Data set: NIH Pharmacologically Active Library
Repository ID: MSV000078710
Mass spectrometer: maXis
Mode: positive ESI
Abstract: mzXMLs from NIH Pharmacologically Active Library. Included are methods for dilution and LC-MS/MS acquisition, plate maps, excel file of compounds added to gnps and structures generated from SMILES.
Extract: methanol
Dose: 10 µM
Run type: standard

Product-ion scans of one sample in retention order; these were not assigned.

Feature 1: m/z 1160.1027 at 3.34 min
235.105(9), 239.089(100), 240.095(20),
241.065(14), 241.783(7), 242.802(8),
675.990(6), 789.024(8), 844.838(7),
870.607(9)

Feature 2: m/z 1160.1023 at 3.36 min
238.904(20), 239.092(100), 240.083(21),
241.066(31), 438.366(18), 545.803(23),
676.435(20), 775.659(21), 1067.377(21),
1115.053(23)

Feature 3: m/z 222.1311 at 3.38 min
103.055(24), 116.935(23), 154.966(26),
163.070(26), 178.077(46), 189.071(27),
203.086(24), 204.098(27), 205.098(100),
205.242(25)

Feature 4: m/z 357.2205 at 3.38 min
99.048(70), 123.117(48), 126.055(44),
143.094(47), 146.046(60), 160.072(42),
184.136(63), 202.109(100), 203.103(47),
216.123(91)

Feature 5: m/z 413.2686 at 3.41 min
244.088(30), 262.122(32), 267.119(30),
273.098(51), 281.103(43), 300.921(44),
301.083(100), 343.157(29), 347.158(31),
398.177(52)

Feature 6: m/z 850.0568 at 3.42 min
330.975(27), 449.985(31), 525.070(34),
580.868(29), 627.410(27), 645.799(30),
666.970(27), 695.996(29), 808.017(100),
808.095(27)

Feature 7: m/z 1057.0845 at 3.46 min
234.005(35), 450.027(30), 462.950(41),
697.562(37), 734.859(33), 809.737(31),
879.963(36), 896.744(34), 943.991(100),
1011.981(32)

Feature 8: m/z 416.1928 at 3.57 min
169.064(16), 220.091(15), 255.115(15),
269.114(15), 272.083(22), 281.090(29),
284.074(18), 301.085(100), 316.113(15),
323.086(17)

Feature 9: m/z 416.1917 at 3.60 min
72.101(29), 143.093(33), 238.096(31),
301.089(76), 302.087(47), 303.096(29),
310.094(30), 314.678(29), 336.966(34),
398.170(100)

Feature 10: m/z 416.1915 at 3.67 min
103.053(10), 275.129(11), 281.099(10),
282.349(10), 301.087(100), 302.088(20),
303.092(19), 314.103(11), 328.096(12),
398.178(48)

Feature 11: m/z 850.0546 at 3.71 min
318.936(41), 328.958(37), 356.889(38),
469.253(39), 472.960(42), 476.928(38),
599.829(43), 678.839(37), 683.031(40),
808.000(100)

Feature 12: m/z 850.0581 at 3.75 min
160.022(25), 256.965(28), 380.267(26),
416.186(27), 437.450(27), 438.176(80),
560.901(26), 561.840(31), 808.008(100),
809.017(31)

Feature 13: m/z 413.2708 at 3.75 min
255.081(5), 273.094(5), 281.097(5),
283.074(4), 301.087(100), 302.091(7),
309.091(5), 344.129(10), 398.176(67),
399.180(8)

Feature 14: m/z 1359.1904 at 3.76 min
139.913(13), 155.056(13), 259.126(16),
277.143(16), 438.165(100), 439.158(13),
540.862(16), 944.000(23), 1126.653(14),
1331.588(13)

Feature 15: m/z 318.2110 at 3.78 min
69.914(19), 98.093(10), 107.049(9),
116.107(100), 117.112(11), 119.047(10),
166.072(9), 169.024(10), 184.122(11),
318.207(22)

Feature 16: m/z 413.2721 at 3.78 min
273.093(6), 286.059(6), 301.086(100),
302.087(8), 309.094(7), 327.107(6),
328.105(6), 329.118(6), 344.128(13),
398.174(65)

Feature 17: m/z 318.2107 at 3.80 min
55.974(20), 116.107(100), 117.109(17),
123.081(23), 129.065(19), 174.989(16),
188.105(18), 292.821(11), 293.694(18),
299.066(14)

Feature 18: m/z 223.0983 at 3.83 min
101.951(40), 105.966(40), 115.010(40),
137.098(40), 148.962(45), 153.955(53),
156.855(41), 156.980(100), 180.006(41),
205.102(41)

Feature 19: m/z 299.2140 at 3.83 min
128.052(43), 169.089(61), 184.110(60),
185.119(86), 186.124(47), 198.127(74),
199.138(66), 212.146(100), 254.186(47),
299.213(86)

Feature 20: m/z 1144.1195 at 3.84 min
124.034(16), 194.203(25), 222.237(19),
223.094(100), 269.967(17), 365.023(17),
367.274(16), 468.977(19), 718.987(17),
792.932(17)

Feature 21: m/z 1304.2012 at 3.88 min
51.030(16), 202.013(19), 383.185(66),
384.187(25), 401.181(42), 765.113(18),
774.423(18), 842.191(18), 943.987(100),
944.995(34)

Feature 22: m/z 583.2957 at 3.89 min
83.934(38), 139.034(36), 222.144(69),
223.092(100), 223.122(38), 223.149(62),
225.148(36), 287.074(36), 414.093(36),
576.110(35)

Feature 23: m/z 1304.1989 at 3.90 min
383.184(100), 384.183(16), 401.193(27),
402.204(16), 402.243(14), 525.057(16),
655.368(13), 943.991(85), 944.996(27),
946.011(14)

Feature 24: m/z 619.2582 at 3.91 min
126.037(28), 193.018(38), 215.918(28),
246.879(37), 259.059(100), 260.065(30),
383.176(64), 401.189(28), 454.128(37),
498.970(30)

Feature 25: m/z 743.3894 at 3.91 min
161.882(16), 200.107(22), 355.158(18),
379.154(17), 383.184(100), 384.185(32),
437.134(22), 457.101(18), 593.693(18),
698.839(20)

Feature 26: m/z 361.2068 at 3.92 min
121.065(100), 145.103(30), 147.081(88),
158.073(29), 159.083(34), 171.081(94),
173.096(52), 209.097(30), 223.113(32),
251.145(41)

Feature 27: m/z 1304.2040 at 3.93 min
178.873(15), 203.890(17), 338.019(14),
365.152(15), 377.706(20), 383.184(77),
384.183(20), 401.192(29), 943.994(100),
1040.981(15)

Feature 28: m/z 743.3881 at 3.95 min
195.837(14), 196.978(11), 231.061(12),
283.179(11), 332.070(13), 383.186(100),
384.112(11), 384.184(44), 401.195(20),
467.737(15)

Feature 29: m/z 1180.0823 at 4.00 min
145.025(14), 177.014(12), 259.059(100),
261.052(14), 282.874(14), 433.836(13),
854.626(13), 859.964(13), 943.991(46),
945.017(13)

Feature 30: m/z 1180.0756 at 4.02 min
165.814(17), 259.058(100), 260.068(17),
300.083(18), 597.769(19), 658.685(18),
715.837(22), 870.361(19), 943.984(24),
1011.666(19)

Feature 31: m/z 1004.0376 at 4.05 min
249.095(37), 265.097(36), 316.127(39),
365.148(35), 368.897(32), 437.259(36),
681.814(42), 943.997(100), 944.061(32),
945.934(34)

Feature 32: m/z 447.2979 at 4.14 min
102.095(23), 200.029(25), 220.936(20),
248.938(24), 250.948(22), 339.910(19),
353.409(21), 418.825(24), 429.853(19),
447.297(100)

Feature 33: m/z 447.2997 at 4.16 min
139.074(89), 140.996(86), 150.041(81),
152.125(96), 241.041(96), 247.016(82),
260.920(100), 321.036(88), 331.164(82),
387.003(81)

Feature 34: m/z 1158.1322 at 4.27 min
173.127(24), 233.153(25), 237.110(100),
238.109(33), 249.148(40), 733.624(24),
814.717(25), 913.191(25), 943.972(43),
1019.930(24)

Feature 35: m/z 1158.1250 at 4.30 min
237.109(100), 238.111(27), 239.097(25),
271.204(23), 315.169(24), 349.011(27),
551.070(24), 570.901(24), 680.629(24),
783.288(26)

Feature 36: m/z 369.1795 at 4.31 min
133.103(48), 157.100(60), 159.115(55),
168.100(27), 185.132(50), 197.132(76),
211.149(28), 213.165(100), 223.152(37),
253.191(52)

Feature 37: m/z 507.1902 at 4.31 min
116.967(44), 136.920(62), 154.932(100),
271.201(59), 327.167(62), 333.406(41),
407.113(44), 425.138(57), 443.143(81),
461.140(41)

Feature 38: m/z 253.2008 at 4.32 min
119.082(49), 128.063(100), 141.071(56),
157.099(79), 173.135(53), 183.079(49),
183.117(48), 195.114(51), 196.131(70),
197.135(87)

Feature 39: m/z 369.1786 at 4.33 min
105.070(38), 131.086(39), 141.066(36),
143.080(41), 145.103(52), 157.101(49),
171.116(68), 197.132(100), 213.164(58),
253.195(67)

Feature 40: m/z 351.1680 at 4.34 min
115.057(45), 129.070(53), 141.071(49),
145.101(45), 145.140(35), 183.138(41),
197.133(55), 210.135(37), 217.005(38),
253.196(100)

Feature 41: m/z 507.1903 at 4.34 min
136.923(100), 147.084(33), 154.931(73),
265.035(36), 327.164(59), 363.187(40),
407.129(72), 443.147(95), 444.144(46),
505.339(39)

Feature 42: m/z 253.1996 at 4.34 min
128.064(100), 131.088(41), 133.080(39),
135.082(42), 142.076(43), 153.070(39),
172.943(44), 182.102(72), 183.114(44),
251.147(41)

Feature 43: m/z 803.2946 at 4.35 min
53.037(16), 54.989(12), 142.939(41),
161.134(17), 164.921(58), 262.891(100),
364.848(12), 398.808(13), 488.098(12),
534.130(14)

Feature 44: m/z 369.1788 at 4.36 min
105.068(26), 131.086(24), 142.085(27),
143.082(28), 157.100(54), 159.111(26),
197.132(100), 198.134(24), 213.163(54),
253.197(28)

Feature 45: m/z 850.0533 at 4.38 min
123.114(40), 159.081(42), 296.717(44),
328.966(35), 423.821(41), 466.881(35),
468.723(38), 474.814(36), 808.000(100),
808.993(52)

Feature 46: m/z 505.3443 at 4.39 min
283.759(91), 285.047(80), 310.182(100),
333.054(84), 334.264(71), 341.118(73),
375.794(73), 434.019(95), 443.147(76),
447.283(75)

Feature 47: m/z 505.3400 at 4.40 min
175.121(8), 242.954(8), 312.806(11),
313.158(7), 320.847(8), 388.088(7),
435.891(8), 437.221(7), 445.828(8),
505.335(100)

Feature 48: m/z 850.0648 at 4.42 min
182.968(27), 348.941(30), 434.861(30),
451.976(55), 508.817(33), 673.039(25),
711.758(24), 793.571(27), 808.004(100),
847.507(25)

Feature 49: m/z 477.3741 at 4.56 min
250.178(100), 251.134(20), 257.134(24),
281.340(24), 318.783(20), 333.868(22),
402.216(21), 431.034(20), 475.030(20),
475.295(25)

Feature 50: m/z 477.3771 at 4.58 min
67.990(12), 187.955(10), 203.177(10),
226.084(11), 235.056(9), 235.135(9),
249.161(11), 250.177(100), 253.173(10),
258.108(8)

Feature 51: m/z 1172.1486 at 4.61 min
250.173(21), 251.126(100), 252.120(17),
267.090(18), 306.150(17), 365.183(18),
673.943(23), 855.411(19), 943.982(45),
944.025(28)

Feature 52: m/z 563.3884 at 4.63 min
158.096(19), 158.966(17), 253.902(19),
278.035(16), 312.137(21), 337.101(15),
342.682(18), 407.156(16), 409.203(15),
563.381(100)

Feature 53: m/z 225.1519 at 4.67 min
93.859(28), 154.081(34), 156.080(44),
164.933(29), 167.070(37), 171.106(81),
195.102(34), 202.157(34), 210.129(55),
225.148(100)

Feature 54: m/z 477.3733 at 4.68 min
128.954(18), 140.915(19), 228.836(17),
250.177(100), 251.177(53), 251.204(18),
273.115(21), 340.170(18), 380.803(17),
475.287(18)

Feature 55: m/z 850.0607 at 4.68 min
289.890(30), 322.990(28), 500.764(25),
574.024(24), 788.963(34), 793.346(26),
805.671(26), 807.982(100), 807.997(84),
808.999(26)

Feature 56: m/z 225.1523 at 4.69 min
95.083(35), 109.063(83), 136.107(35),
149.096(58), 151.050(38), 152.108(35),
163.938(39), 177.087(53), 195.106(100),
196.107(37)

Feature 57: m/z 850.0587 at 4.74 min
140.043(29), 175.986(30), 261.972(29),
311.255(29), 551.738(29), 562.250(27),
570.782(30), 721.952(29), 770.043(27),
807.996(100)

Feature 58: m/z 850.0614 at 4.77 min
185.885(25), 406.883(27), 414.263(24),
546.924(29), 563.969(24), 654.697(26),
675.989(29), 765.967(24), 808.001(100),
809.005(40)

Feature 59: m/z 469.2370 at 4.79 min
136.052(57), 140.085(29), 166.064(100),
167.068(41), 181.084(82), 182.092(37),
183.064(44), 203.068(81), 204.067(47),
258.899(29)

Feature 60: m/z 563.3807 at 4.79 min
107.967(22), 183.162(23), 186.991(22),
215.889(27), 398.918(24), 461.200(22),
474.519(22), 561.307(23), 561.355(49),
563.374(100)

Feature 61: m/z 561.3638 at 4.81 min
146.980(55), 151.973(67), 189.917(61),
330.039(56), 345.714(59), 363.921(67),
518.465(57), 541.719(77), 543.133(65),
561.359(100)

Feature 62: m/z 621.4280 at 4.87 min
139.076(72), 275.029(78), 286.009(70),
311.118(83), 311.905(70), 385.126(76),
420.827(93), 451.502(100), 484.031(76),
502.475(89)

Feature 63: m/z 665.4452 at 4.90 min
172.108(71), 251.046(79), 268.188(89),
309.012(73), 332.219(98), 355.207(79),
383.133(73), 484.811(81), 595.999(100),
663.383(77)

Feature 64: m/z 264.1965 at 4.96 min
109.101(62), 143.894(61), 159.049(61),
178.064(69), 183.068(65), 190.072(85),
219.093(58), 235.081(100), 235.111(61),
235.119(57)

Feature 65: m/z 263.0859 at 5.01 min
82.983(31), 132.052(35), 178.046(34),
179.072(31), 180.075(51), 218.078(53),
219.087(40), 235.088(35), 236.082(33),
263.084(100)

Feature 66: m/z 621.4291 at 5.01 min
63.997(56), 158.966(62), 199.006(57),
215.059(51), 220.936(60), 337.090(55),
464.840(55), 541.853(58), 619.103(49),
619.403(100)

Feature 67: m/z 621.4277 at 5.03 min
184.101(27), 329.196(30), 331.258(26),
359.250(27), 370.699(26), 428.855(34),
474.783(28), 523.188(31), 565.975(30),
619.402(100)

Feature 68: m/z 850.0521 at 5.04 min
290.154(22), 308.952(22), 389.006(25),
470.046(22), 675.997(23), 744.645(21),
806.314(29), 806.580(23), 808.012(100),
809.004(22)

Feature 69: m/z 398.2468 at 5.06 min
177.918(23), 243.193(37), 247.899(22),
247.931(21), 267.920(32), 282.877(23),
288.891(29), 296.199(21), 303.069(21),
398.245(100)

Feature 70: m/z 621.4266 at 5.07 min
45.971(50), 148.112(42), 212.934(36),
243.128(48), 376.249(37), 537.392(43),
567.553(37), 573.161(38), 619.407(100),
621.419(85)

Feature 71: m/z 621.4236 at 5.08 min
162.055(47), 207.182(43), 220.925(39),
338.096(47), 408.865(47), 464.862(40),
475.569(54), 532.021(47), 599.946(40),
619.402(100)

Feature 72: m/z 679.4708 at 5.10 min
292.692(71), 313.214(75), 318.918(79),
321.875(71), 351.164(79), 363.826(75),
407.876(79), 561.533(91), 595.542(71),
620.932(100)

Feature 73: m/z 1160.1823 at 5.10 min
50.956(15), 223.164(14), 239.162(100),
240.164(15), 243.159(14), 250.189(15),
453.187(14), 584.823(17), 778.560(14),
944.002(19)

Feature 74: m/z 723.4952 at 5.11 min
115.045(29), 236.967(30), 292.154(28),
312.085(26), 337.108(26), 337.152(27),
458.814(26), 683.181(41), 686.437(32),
723.485(100)

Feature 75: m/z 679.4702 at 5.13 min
75.955(95), 248.922(91), 267.780(91),
333.206(86), 376.975(86), 394.170(93),
404.838(93), 526.321(100), 546.389(91),
668.580(87)

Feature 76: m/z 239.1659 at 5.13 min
58.026(71), 110.970(76), 126.055(100),
140.939(76), 148.927(73), 170.098(85),
171.108(84), 208.097(91), 209.092(82),
226.120(51)

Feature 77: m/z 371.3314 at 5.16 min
123.123(34), 165.947(34), 211.192(36),
242.093(33), 246.919(37), 261.209(31),
268.267(100), 269.274(36), 275.895(36),
369.214(31)

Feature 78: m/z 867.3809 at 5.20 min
190.947(4), 230.749(4), 355.413(5),
447.173(6), 450.957(5), 452.154(4),
453.167(100), 454.168(33), 455.169(11),
456.172(11)

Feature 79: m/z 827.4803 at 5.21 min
227.022(11), 305.117(13), 313.764(11),
392.953(11), 400.056(12), 437.196(100),
438.201(63), 439.207(10), 469.796(11),
574.215(11)

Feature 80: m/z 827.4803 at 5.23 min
220.930(12), 305.120(15), 401.956(13),
412.325(14), 437.194(100), 438.201(37),
439.187(11), 536.769(12), 602.043(11),
621.810(11)

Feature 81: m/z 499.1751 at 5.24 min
96.998(63), 119.088(54), 124.996(44),
153.023(42), 321.835(46), 330.870(46),
368.984(48), 393.048(49), 417.189(43),
437.194(100)

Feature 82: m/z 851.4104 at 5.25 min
276.970(20), 411.937(21), 437.192(100),
518.606(25), 535.382(22), 560.779(21),
583.986(22), 702.707(21), 807.998(49),
809.007(30)

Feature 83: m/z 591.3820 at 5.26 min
123.118(35), 155.073(37), 254.911(32),
374.822(36), 386.048(33), 487.318(41),
489.964(33), 545.363(100), 546.375(37),
589.428(33)

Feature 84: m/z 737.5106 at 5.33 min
279.157(11), 351.148(12), 363.116(15),
394.786(12), 402.040(13), 439.016(15),
541.997(12), 652.127(12), 733.106(12),
737.501(100)

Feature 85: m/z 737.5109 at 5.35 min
138.993(5), 288.303(5), 388.069(5),
425.379(6), 438.075(5), 465.226(5),
491.419(5), 529.014(6), 593.737(5),
737.506(100)

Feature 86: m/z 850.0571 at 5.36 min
138.999(21), 416.084(19), 418.090(20),
437.186(23), 438.071(100), 456.085(20),
471.969(20), 676.037(22), 808.002(38),
809.001(23)

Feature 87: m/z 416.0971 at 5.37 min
111.002(8), 119.084(9), 131.012(3),
133.067(4), 138.996(100), 139.999(11),
140.994(38), 141.994(4), 174.091(7)

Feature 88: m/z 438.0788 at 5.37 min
135.085(49), 138.991(82), 139.997(46),
140.014(46), 141.003(100), 282.135(58),
293.200(45), 299.039(60), 303.119(89),
356.175(44)

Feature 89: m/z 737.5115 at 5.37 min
437.198(7), 514.395(5), 562.793(5),
578.971(6), 587.261(5), 595.163(5),
603.153(4), 614.842(5), 698.025(6),
737.502(100)

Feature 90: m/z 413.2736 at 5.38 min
70.030(19), 91.057(20), 118.930(22),
119.087(96), 135.072(20), 138.996(100),
142.083(18), 174.090(22), 296.093(19),
410.335(29)

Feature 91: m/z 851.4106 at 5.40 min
227.949(32), 309.702(27), 329.934(27),
369.933(26), 437.190(100), 439.199(65),
485.814(29), 515.958(26), 570.696(29),
808.001(79)

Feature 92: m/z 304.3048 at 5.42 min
91.054(69), 92.061(22), 130.967(23),
144.958(30), 160.132(29), 202.157(23),
210.906(30), 212.237(100), 239.163(23),
304.301(65)

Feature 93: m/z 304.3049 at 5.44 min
91.057(16), 149.128(17), 165.125(18),
201.131(15), 212.237(100), 213.234(17),
242.089(19), 266.316(16), 302.279(13),
304.304(29)

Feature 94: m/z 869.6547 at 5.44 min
293.097(10), 320.259(19), 331.878(11),
412.321(100), 412.412(10), 413.320(33),
414.330(16), 415.978(10), 582.712(10),
685.029(10)

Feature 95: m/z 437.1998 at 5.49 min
106.089(44), 110.949(45), 133.073(50),
205.935(58), 207.039(49), 208.192(47),
229.053(56), 280.226(50), 295.166(48),
437.195(100)

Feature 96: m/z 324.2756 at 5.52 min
119.049(60), 125.092(70), 143.038(70),
167.066(55), 177.133(63), 181.083(66),
196.119(100), 210.124(100), 211.129(81),
252.145(59)

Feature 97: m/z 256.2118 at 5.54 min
51.010(30), 146.990(32), 157.099(30),
170.094(83), 171.105(100), 172.120(58),
179.056(32), 184.111(65), 189.073(35),
242.127(29)

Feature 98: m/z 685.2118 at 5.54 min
199.059(14), 288.938(20), 293.172(15),
298.050(16), 301.913(18), 354.095(100),
356.094(39), 357.205(14), 535.244(14),
646.756(15)

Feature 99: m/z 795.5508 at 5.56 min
241.066(19), 267.995(18), 274.792(19),
428.888(30), 513.465(21), 599.717(22),
657.419(20), 695.026(24), 710.076(19),
795.541(100)

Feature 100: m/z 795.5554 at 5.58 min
327.120(100), 334.173(88), 345.129(67),
370.967(64), 458.810(59), 517.904(66),
593.165(79), 595.605(86), 609.116(62),
706.379(66)
